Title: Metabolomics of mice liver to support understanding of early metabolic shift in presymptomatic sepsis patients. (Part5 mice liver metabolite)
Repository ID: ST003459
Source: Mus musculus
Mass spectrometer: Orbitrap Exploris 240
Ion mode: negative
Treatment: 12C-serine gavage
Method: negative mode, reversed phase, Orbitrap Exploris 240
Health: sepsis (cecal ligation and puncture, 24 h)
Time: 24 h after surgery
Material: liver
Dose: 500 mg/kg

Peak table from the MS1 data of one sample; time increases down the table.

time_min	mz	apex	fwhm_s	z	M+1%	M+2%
1.79	248.904	8.7e4	27	-	-	-
1.79	352.854	7.0e4	11	-	-	-
1.79	171.879	4.5e4	11	-	-	-
1.79	216.871	4.3e4	11	-	-	-
1.79	461.795	4.0e4	25	1	35	-
1.79	498.785	3.9e4	12	-	-	-
1.79	500.785	3.3e4	14	-	-	-
1.79	230.115	3.2e4	3	-	-	-
1.80	254.982	7.5e4	3	-	-	-
1.80	455.758	3.5e4	27	1	25	-
1.81	322.045	1.0e5	2	-	-	-
1.82	250.965	2.0e5	3	-	-	-
1.82	143.935	1.1e5	20	-	-	-
1.82	339.838	6.1e4	10	-	-	-
1.82	273.972	5.8e4	3	-	-	-
1.82	185.947	4.3e4	5	-	-	-
1.82	193.877	4.0e4	10	-	-	-
1.82	203.890	3.9e4	4	-	-	-
1.82	143.952	3.9e4	4	-	-	-
1.83	328.982	2.0e5	3	-	-	-
1.83	217.004	1.9e5	3	-	-	-
1.83	419.933	1.8e5	3	-	-	-
1.83	126.881	1.6e5	10	-	-	-
1.83	262.003	1.6e5	3	-	-	-
1.83	270.010	1.3e5	3	-	-	-
1.83	240.937	1.2e5	3	-	-	-
1.83	361.136	1.2e5	3	-	-	-
1.83	582.866	1.2e5	3	-	-	-
1.83	251.973	1.0e5	3	-	-	-
1.83	128.878	9.6e4	12	-	-	-
1.83	374.987	8.4e4	3	-	-	-
1.83	242.934	7.9e4	3	-	-	-
1.83	318.953	7.6e4	3	-	-	-
1.83	349.868	7.4e4	7	1	14	-
1.83	158.908	7.0e4	8	-	-	-
1.83	307.000	6.0e4	3	-	-	-
1.83	213.918	5.9e4	5	-	-	-
1.83	238.858	5.3e4	10	-	-	-
1.83	162.893	5.1e4	27	-	-	-
1.83	103.920	4.8e4	19	-	-	-
1.83	276.913	4.8e4	3	-	-	-
1.83	248.887	4.5e4	10	-	-	-
1.83	378.929	4.4e4	3	-	-	-
1.83	373.927	4.3e4	3	-	-	-
1.83	278.910	4.1e4	3	-	-	-
1.83	299.919	3.8e4	4	-	-	-
1.83	407.932	3.6e4	3	-	-	-
1.83	179.981	3.4e4	29	-	-	-
1.83	92.920	3.3e4	6	-	-	-
1.84	136.910	1.4e5	11	-	-	-
1.84	170.871	1.4e5	20	-	-	-
1.84	172.868	9.5e4	20	-	-	-
1.84	183.848	9.1e4	11	-	-	-
1.84	187.861	8.0e4	10	-	-	-
1.84	185.845	5.9e4	11	-	-	-
1.84	189.858	5.8e4	10	-	-	-
1.84	276.139	4.3e4	2	-	-	-
1.84	197.890	4.2e4	13	-	-	-
1.84	138.907	4.2e4	6	-	-	-
1.84	153.900	3.9e4	10	-	-	-
1.84	159.894	3.9e4	18	-	-	-
1.84	240.855	3.4e4	11	-	-	-
1.85	180.973	1.0e5	27	-	-	-
1.85	134.988	9.3e4	28	-	-	-
1.85	334.838	5.0e4	10	-	-	-
1.85	182.897	4.6e4	28	-	-	-
1.85	212.882	3.4e4	18	-	-	-
1.87	257.914	6.5e4	28	-	-	-
1.88	157.872	1.9e5	21	-	-	-
1.88	98.907	3.8e4	17	-	-	-
1.89	180.900	1.5e5	26	-	-	-
1.89	307.856	1.3e5	28	-	-	-
1.89	381.091	6.5e4	2	-	-	-
1.89	326.830	5.6e4	20	-	-	-
1.89	178.880	4.3e4	14	-	-	-
1.90	203.104	1.6e5	3	-	-	-
1.90	159.869	4.9e4	14	-	-	-
1.91	344.866	6.5e4	21	1	20	-
1.91	210.884	3.8e4	12	-	-	-
1.91	210.950	3.4e4	18	-	-	-
1.92	229.874	2.1e5	28	-	-	-
1.92	239.903	1.1e5	28	-	-	-
1.92	272.958	7.5e4	2	-	-	-
1.92	128.035	5.9e4	3	-	-	-
1.93	221.842	1.7e5	14	-	-	-
1.93	136.863	1.4e5	22	-	-	-
1.93	336.859	1.3e5	21	1	11	-
1.93	170.833	8.5e4	27	-	-	-
1.93	231.871	7.6e4	27	-	-	-
1.93	258.978	6.9e4	3	-	-	-
1.93	304.984	5.8e4	3	-	-	-
1.93	172.830	5.6e4	14	-	-	-
1.93	168.836	5.2e4	27	-	-	-
1.93	149.887	4.1e4	10	-	-	-
1.93	259.816	4.0e4	13	-	-	-
1.93	246.965	3.9e4	27	-	-	-
1.95	223.840	3.3e4	14	-	-	-
1.96	337.994	1.0e5	4	-	-	-
1.96	353.913	6.7e4	3	-	-	-
1.96	355.910	6.6e4	2	-	-	-
1.96	321.930	4.9e4	3	-	-	-
1.96	340.943	4.4e4	4	-	-	-
1.97	197.808	1.4e5	28	-	-	-
1.97	255.822	1.2e5	13	-	-	-
1.97	257.819	1.1e5	14	-	-	-
1.97	199.805	6.4e4	27	-	-	-
1.97	265.851	5.8e4	14	-	-	-
1.97	267.848	4.5e4	27	-	-	-
1.98	275.880	3.9e4	27	-	-	-
2.01	221.947	5.1e4	25	-	-	-
2.01	230.843	5.1e4	14	-	-	-
2.01	179.842	4.0e4	9	-	-	-
2.02	129.936	2.0e5	7	-	-	-
2.02	199.899	1.6e5	27	-	-	-
2.02	189.870	1.3e5	13	-	-	-
2.02	226.900	6.1e4	14	-	-	-
2.02	169.907	6.0e4	27	-	-	-
2.02	210.879	5.7e4	12	-	-	-
2.02	85.947	5.6e4	8	-	-	-
2.02	119.907	4.4e4	8	-	-	-
2.02	177.845	3.5e4	14	-	-	-
2.03	453.786	5.6e4	14	-	-	-
2.03	263.866	3.3e4	26	-	-	-
2.04	465.787	8.6e4	28	-	-	-
2.04	656.715	7.5e4	6	1	27	-
2.04	338.859	5.3e4	28	-	-	-
2.04	211.918	3.6e4	13	-	-	-
2.06	187.072	1.2e5	4	-	-	-
2.07	116.929	2.3e5	7	-	-	-
2.07	369.848	4.9e4	2	-	-	-
2.08	215.886	2.1e5	6	-	-	-
2.08	201.958	1.9e5	2	-	-	-
2.08	157.968	1.2e5	2	-	-	-
2.08	99.926	1.0e5	2	-	-	-
2.08	169.899	7.9e4	5	-	-	-
2.08	172.947	6.7e4	5	-	-	-
2.08	200.950	4.0e4	4	-	-	-
2.08	169.952	4.0e4	5	-	-	-
2.09	186.046	2.2e5	3	-	-	-
2.09	346.880	2.1e5	4	1	24	-
2.09	227.937	1.9e5	4	-	-	-
2.09	187.978	1.5e5	3	-	-	-
2.09	229.952	1.4e5	4	-	-	-
2.09	420.916	1.3e5	4	-	-	-
2.09	229.972	1.1e5	3	-	-	-
2.09	332.900	9.9e4	4	-	-	-
2.09	268.978	9.3e4	2	-	-	-
2.09	144.959	8.4e4	4	-	-	-
2.09	232.976	8.2e4	3	-	-	-
2.09	183.947	7.8e4	4	-	-	-
2.09	203.014	6.8e4	2	-	-	-
2.09	179.928	6.6e4	6	-	-	-
2.09	392.885	6.4e4	4	-	-	-
2.09	410.888	6.2e4	3	-	-	-
2.09	115.021	5.9e4	4	-	-	-
2.09	267.944	5.6e4	4	-	-	-
2.09	225.915	5.4e4	5	-	-	-
2.09	185.962	5.3e4	4	-	-	-
2.09	127.957	4.2e4	5	-	-	-
2.09	379.898	4.0e4	4	-	-	-
2.09	264.912	3.8e4	5	-	-	-
2.09	143.952	3.6e4	5	-	-	-
2.09	322.871	3.4e4	3	-	-	-
2.11	178.920	1.8e5	4	-	-	-
2.11	223.918	1.7e5	6	-	-	-
2.11	233.947	1.5e5	6	-	-	-
2.11	231.099	1.3e5	4	-	-	-
2.11	188.949	1.2e5	4	-	-	-
2.11	262.909	1.1e5	5	-	-	-
2.11	377.898	9.7e4	4	-	-	-
2.11	334.880	8.2e4	5	-	-	-
2.11	259.910	6.6e4	6	-	-	-
2.11	535.831	6.5e4	3	-	-	-
2.11	256.911	6.2e4	5	-	-	-
2.11	189.957	5.7e4	6	-	-	-
2.11	180.917	5.7e4	4	-	-	-
2.11	537.809	5.2e4	5	-	-	-
2.11	261.910	4.9e4	5	-	-	-
2.11	367.869	4.8e4	4	-	-	-
2.11	188.921	4.4e4	2	-	-	-
2.11	196.957	4.0e4	4	-	-	-
2.11	258.909	3.7e4	5	-	-	-
2.11	273.901	3.7e4	5	-	-	-
2.11	204.993	3.5e4	5	-	-	-
2.12	422.896	7.2e4	5	-	-	-
2.12	379.877	7.1e4	8	-	-	-
2.12	260.909	7.1e4	5	-	-	-
2.13	350.875	4.1e4	4	-	-	-
2.16	369.848	4.8e4	5	-	-	-
2.16	244.130	4.6e4	4	-	-	-
2.17	219.845	2.0e5	112	-	-	-
2.17	136.863	1.2e5	4	-	-	-
2.17	256.955	5.8e4	19	-	-	-
2.18	102.949	2.2e5	5	-	-	-
2.18	172.830	3.6e4	10	-	-	-
2.20	217.119	1.0e5	4	-	-	-
2.22	119.907	6.9e4	7	-	-	-
2.22	201.957	4.5e4	4	-	-	-
2.22	101.934	4.2e4	5	-	-	-
2.22	99.926	4.0e4	5	-	-	-
